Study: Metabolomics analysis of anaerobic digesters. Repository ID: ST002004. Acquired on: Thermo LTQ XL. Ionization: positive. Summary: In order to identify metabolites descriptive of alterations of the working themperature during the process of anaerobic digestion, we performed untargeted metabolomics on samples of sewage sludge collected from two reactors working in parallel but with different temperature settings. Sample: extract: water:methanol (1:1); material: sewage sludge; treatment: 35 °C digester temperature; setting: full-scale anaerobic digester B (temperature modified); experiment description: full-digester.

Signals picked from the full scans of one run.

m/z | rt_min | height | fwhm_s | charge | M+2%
164.110 | 0.11 | 2.0e5 | 11 | - | -
59.060 | 0.14 | 3.7e5 | 10 | - | -
325.072 | 0.14 | 1.1e4 | 7 | - | -
326.068 | 0.14 | 1.1e4 | 13 | - | -
60.044 | 0.17 | 4.0e5 | 8 | - | -
120.966 | 0.17 | 1.0e4 | 8 | - | -
114.091 | 0.25 | 1.7e4 | 11 | - | -
286.109 | 0.25 | 1.3e4 | 6 | - | -
325.072 | 0.27 | 1.2e4 | 5 | - | -
59.060 | 0.31 | 3.5e5 | 9 | - | -
133.027 | 0.31 | 2.6e4 | 6 | - | -
153.956 | 0.33 | 8.9e3 | 4 | - | -
60.044 | 0.35 | 3.9e5 | 4 | - | -
248.021 | 0.35 | 1.7e4 | 4 | - | -
244.921 | 0.35 | 8.9e3 | 6 | - | -
164.110 | 0.36 | 1.8e5 | 23 | - | -
104.992 | 0.38 | 1.3e4 | 8 | - | -
59.060 | 0.39 | 3.0e5 | 8 | - | -
336.310 | 0.39 | 1.3e4 | 9 | - | -
286.108 | 0.39 | 1.0e4 | 4 | - | -
268.103 | 0.41 | 1.9e5 | 12 | 1 | 3
344.225 | 0.41 | 1.4e5 | 5 | 1 | -
358.240 | 0.41 | 1.7e4 | 5 | - | -
380.336 | 0.41 | 1.4e4 | 8 | - | -
316.193 | 0.42 | 1.2e5 | 6 | 1 | 5
64.015 | 0.44 | 3.8e5 | 8 | - | -
351.138 | 0.44 | 1.1e4 | 9 | - | -
424.362 | 0.46 | 1.4e4 | 8 | - | -
620.490 | 0.47 | 1.3e4 | 4 | - | -
59.060 | 0.49 | 2.9e5 | 5 | - | -
468.388 | 0.50 | 2.4e4 | 5 | - | -
294.209 | 0.50 | 1.2e4 | 5 | - | -
269.106 | 0.50 | 9.4e3 | 15 | - | -
279.955 | 0.50 | 8.5e3 | 15 | - | -
260.933 | 0.52 | 1.4e5 | 19 | - | -
180.976 | 0.52 | 2.1e4 | 12 | - | -
262.929 | 0.52 | 1.8e4 | 19 | - | -
60.044 | 0.53 | 3.6e5 | 3 | - | -
88.075 | 0.53 | 2.4e5 | 17 | - | -
391.284 | 0.53 | 1.6e4 | 6 | - | -
310.241 | 0.53 | 1.1e4 | 6 | - | -
59.060 | 0.55 | 2.7e5 | 6 | - | -
277.960 | 0.55 | 4.9e4 | 26 | - | -
427.377 | 0.55 | 3.1e4 | 5 | - | -
512.414 | 0.55 | 2.2e4 | 6 | - | -
429.373 | 0.55 | 9.3e3 | 7 | - | -
270.279 | 0.56 | 1.3e5 | 6 | 1 | -
279.158 | 0.56 | 2.5e4 | 5 | - | -
414.285 | 0.56 | 1.8e4 | 6 | - | -
311.294 | 0.56 | 8.3e3 | 5 | - | -
60.044 | 0.58 | 3.5e5 | 8 | - | -
270.242 | 0.58 | 3.0e4 | 5 | - | -
149.022 | 0.58 | 1.8e4 | 17 | - | -
105.042 | 0.58 | 1.8e4 | 7 | - | -
292.905 | 0.58 | 1.7e4 | 12 | - | -
104.992 | 0.58 | 1.1e4 | 7 | - | -
296.225 | 0.58 | 1.1e4 | 6 | - | -
333.299 | 0.60 | 3.1e5 | 5 | 1 | -
372.274 | 0.60 | 1.4e5 | 6 | 1 | -
391.341 | 0.60 | 5.1e4 | 5 | 1 | -
399.250 | 0.60 | 3.4e4 | 4 | - | -
267.171 | 0.60 | 2.5e4 | 8 | - | -
275.258 | 0.60 | 2.1e4 | 6 | - | -
264.159 | 0.60 | 1.9e4 | 6 | - | -
355.281 | 0.60 | 1.8e4 | 6 | - | -
242.143 | 0.60 | 1.6e4 | 5 | - | -
277.128 | 0.60 | 1.6e4 | 6 | - | -
556.440 | 0.60 | 1.4e4 | 5 | - | -
371.255 | 0.60 | 1.3e4 | 5 | - | -
405.357 | 0.60 | 9.0e3 | 7 | - | -
393.285 | 0.60 | 8.5e3 | 6 | - | -
361.331 | 0.60 | 8.3e3 | 5 | - | -
319.284 | 0.61 | 1.4e5 | 5 | 1 | -
350.326 | 0.61 | 1.2e5 | 6 | 1 | -
408.368 | 0.61 | 4.7e4 | 7 | 1 | -
291.143 | 0.61 | 3.8e4 | 5 | - | -
364.342 | 0.61 | 3.1e4 | 5 | 1 | -
347.315 | 0.61 | 2.3e4 | 6 | - | -
394.206 | 0.61 | 2.3e4 | 4 | - | -
283.117 | 0.61 | 1.5e4 | 4 | - | -
275.185 | 0.61 | 1.4e4 | 4 | - | -
322.185 | 0.61 | 1.4e4 | 5 | - | -
377.180 | 0.61 | 1.3e4 | 5 | - | -
107.070 | 0.61 | 1.1e4 | 5 | - | -
295.226 | 0.61 | 8.7e3 | 5 | - | -
300.253 | 0.61 | 8.3e3 | 5 | - | -
336.310 | 0.63 | 1.1e5 | 5 | 1 | -
377.326 | 0.63 | 5.2e4 | 7 | 1 | -
151.096 | 0.63 | 4.5e4 | 5 | - | -
308.170 | 0.63 | 4.1e4 | 5 | - | -
341.266 | 0.63 | 9.4e3 | 6 | - | -
227.128 | 0.63 | 8.9e3 | 13 | - | -
480.425 | 0.63 | 8.1e3 | 5 | - | -
415.211 | 0.64 | 1.9e5 | 5 | 1 | -
394.352 | 0.64 | 5.2e4 | 7 | 1 | -
466.410 | 0.64 | 2.8e4 | 6 | - | -
245.988 | 0.64 | 2.3e4 | 13 | - | -
473.264 | 0.64 | 2.0e4 | 5 | - | -
308.279 | 0.64 | 1.9e4 | 5 | - | -
524.451 | 0.64 | 1.5e4 | 5 | - | -
305.268 | 0.64 | 1.4e4 | 5 | - | -
453.165 | 0.64 | 1.3e4 | 5 | - | -
209.153 | 0.64 | 1.3e4 | 12 | - | -
422.384 | 0.64 | 1.1e4 | 7 | - | -
432.238 | 0.66 | 2.3e5 | 5 | 1 | -
357.311 | 0.66 | 8.1e4 | 5 | 1 | -
228.232 | 0.66 | 5.5e4 | 5 | - | -
452.394 | 0.66 | 3.0e4 | 9 | 1 | -
291.252 | 0.66 | 1.9e4 | 5 | - | -
249.206 | 0.66 | 1.7e4 | 5 | - | -
268.227 | 0.66 | 1.7e4 | 5 | - | -
215.083 | 0.66 | 1.2e4 | 5 | - | -
369.169 | 0.66 | 9.6e3 | 6 | - | -
233.174 | 0.66 | 9.5e3 | 5 | - | -
286.274 | 0.66 | 8.7e3 | 6 | - | -
380.337 | 0.67 | 4.9e4 | 5 | 1 | -
228.961 | 0.67 | 4.2e4 | 12 | - | -
445.233 | 0.67 | 3.8e4 | 6 | 1 | -
216.159 | 0.67 | 3.7e4 | 5 | - | -
363.310 | 0.67 | 3.1e4 | 5 | - | -
235.154 | 0.67 | 2.1e4 | 4 | - | -
425.135 | 0.67 | 2.1e4 | 5 | - | -
366.284 | 0.67 | 1.9e4 | 3 | - | -
474.247 | 0.67 | 1.6e4 | 6 | - | -
293.196 | 0.67 | 1.6e4 | 5 | - | -
360.982 | 0.67 | 1.3e4 | 10 | - | -
114.091 | 0.67 | 1.2e4 | 13 | - | -
291.216 | 0.67 | 1.2e4 | 4 | - | -
253.161 | 0.67 | 1.2e4 | 10 | - | -
570.543 | 0.67 | 1.1e4 | 4 | - | -
290.268 | 0.67 | 9.7e3 | 4 | - | -
281.101 | 0.67 | 9.0e3 | 5 | - | -
584.560 | 0.67 | 8.7e3 | 4 | - | -
424.326 | 0.69 | 1.3e4 | 6 | - | -
352.306 | 0.69 | 1.3e4 | 8 | - | -
335.279 | 0.69 | 9.6e3 | 7 | - | -
228.195 | 0.70 | 6.3e4 | 6 | 1 | -
221.174 | 0.70 | 1.7e4 | 5 | - | -
214.180 | 0.70 | 1.5e4 | 5 | - | -
349.295 | 0.70 | 8.6e3 | 6 | - | -
164.110 | 0.72 | 1.3e5 | 5 | - | -
243.170 | 0.72 | 1.0e5 | 5 | - | -
133.027 | 0.72 | 2.9e4 | 14 | - | -
237.102 | 0.72 | 2.3e4 | 4 | - | -
510.435 | 0.72 | 1.8e4 | 6 | - | -
287.057 | 0.72 | 1.6e4 | 5 | - | -
482.367 | 0.72 | 1.5e4 | 7 | - | -
245.115 | 0.72 | 1.2e4 | 5 | - | -
272.258 | 0.73 | 3.7e5 | 5 | 1 | -
207.159 | 0.73 | 1.8e5 | 5 | 1 | -
244.227 | 0.73 | 1.3e5 | 5 | 1 | -
224.185 | 0.73 | 3.6e4 | 5 | - | -
279.216 | 0.73 | 2.0e4 | 5 | - | -
229.141 | 0.73 | 1.1e4 | 7 | - | -
358.222 | 0.73 | 8.6e3 | 4 | - | -
164.999 | 0.73 | 8.5e3 | 12 | - | -
424.363 | 0.75 | 6.7e4 | 5 | 1 | -
438.378 | 0.75 | 3.7e4 | 8 | 1 | -
249.169 | 0.75 | 3.0e4 | 5 | - | -
115.075 | 0.75 | 2.1e4 | 5 | - | -
191.127 | 0.75 | 1.8e4 | 5 | - | -
295.120 | 0.75 | 1.6e4 | 4 | - | -
408.931 | 0.75 | 1.6e4 | 12 | - | -
271.151 | 0.75 | 1.4e4 | 6 | - | -
104.992 | 0.75 | 1.4e4 | 10 | - | -
656.493 | 0.75 | 1.2e4 | 5 | - | -
459.352 | 0.75 | 1.1e4 | 5 | - | -
60.044 | 0.76 | 3.6e5 | 10 | - | -
59.060 | 0.76 | 3.0e5 | 13 | - | -
286.237 | 0.76 | 6.4e4 | 5 | - | -
324.238 | 0.76 | 4.6e4 | 5 | 1 | -
231.159 | 0.76 | 4.1e4 | 10 | - | -
490.351 | 0.76 | 3.3e4 | 5 | 1 | -
142.016 | 0.76 | 1.8e4 | 11 | - | -
396.331 | 0.76 | 1.8e4 | 5 | - | -
266.196 | 0.76 | 1.6e4 | 6 | - | -
289.200 | 0.76 | 1.3e4 | 7 | - | -
208.154 | 0.76 | 1.1e4 | 4 | - | -
329.193 | 0.76 | 1.1e4 | 7 | - | -
714.538 | 0.76 | 1.0e4 | 5 | - | -
227.164 | 0.76 | 9.0e3 | 6 | - | -
184.133 | 0.76 | 8.4e3 | 5 | - | -
502.372 | 0.78 | 8.0e4 | 4 | 1 | -
382.279 | 0.78 | 5.8e4 | 6 | - | -
440.321 | 0.78 | 4.4e4 | 6 | 1 | -
498.362 | 0.78 | 3.8e4 | 6 | - | -
159.043 | 0.78 | 3.7e4 | 7 | - | -
496.420 | 0.78 | 2.5e4 | 4 | - | -
540.409 | 0.78 | 1.9e4 | 9 | - | -
554.462 | 0.78 | 1.5e4 | 5 | - | -
285.253 | 0.79 | 7.9e4 | 4 | - | -
273.167 | 0.79 | 7.4e4 | 4 | - | -
468.389 | 0.79 | 6.3e4 | 4 | - | -
482.404 | 0.79 | 5.9e4 | 4 | - | -
672.488 | 0.79 | 1.3e4 | 7 | - | -
103.955 | 0.79 | 1.2e4 | 5 | - | -
193.143 | 0.81 | 4.1e5 | 4 | - | -
309.227 | 0.81 | 2.5e5 | 4 | - | -
442.337 | 0.81 | 1.7e5 | 3 | - | -
500.378 | 0.81 | 1.4e5 | 3 | - | -
